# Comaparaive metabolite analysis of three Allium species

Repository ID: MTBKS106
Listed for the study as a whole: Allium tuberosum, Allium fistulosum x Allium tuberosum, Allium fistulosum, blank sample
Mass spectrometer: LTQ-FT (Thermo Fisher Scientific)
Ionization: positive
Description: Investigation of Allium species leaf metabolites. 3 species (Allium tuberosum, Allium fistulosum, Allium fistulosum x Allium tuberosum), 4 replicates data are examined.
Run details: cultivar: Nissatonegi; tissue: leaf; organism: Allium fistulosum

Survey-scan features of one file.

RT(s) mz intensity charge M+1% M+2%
2581 391.109 7.4e4 - - -
2581 522.356 1.4e4 - - -
2583 811.406 4.6e4 - - -
2583 376.032 3.3e4 - - -
2583 378.028 2.7e4 - - -
2583 280.248 1.9e4 - - -
2584 480.151 1.6e4 - - -
2584 594.157 1.4e4 - - -
2586 1056.343 3.1e4 - - -
2586 470.357 2.2e4 - - -
2586 142.098 1.6e4 - - -
2587 810.380 4.0e4 - - -
2587 810.452 2.6e4 - - -
2587 1495.694 1.7e4 - - -
2587 380.025 1.2e4 - - -
2589 628.184 1.4e4 - - -
2590 1057.096 1.8e4 - - -
2592 236.184 8.4e4 - - -
2592 736.492 1.3e4 - - -
2594 619.437 2.9e4 - - -
2594 512.273 2.3e4 - - -
2594 343.227 2.0e4 - - -
2594 811.386 1.5e4 - - -
2596 389.116 4.7e4 - - -
2596 780.546 1.6e4 - - -
2596 614.165 1.4e4 - - -
2596 540.621 1.4e4 - - -
2597 539.619 1.7e4 - - -
2597 269.808 1.3e4 - - -
2599 470.358 1.9e4 - - -
2599 611.181 1.5e4 - - -
2601 249.206 3.1e4 - - -
2601 377.046 1.6e4 - - -
2603 540.613 9.8e4 - - -
2605 1136.932 1.3e4 - - -
2607 236.184 7.3e4 - - -
2607 537.142 3.1e4 1 30 -
2607 389.102 2.7e4 - - -
2607 813.465 2.5e4 1 39 -
2607 778.557 1.4e4 - - -
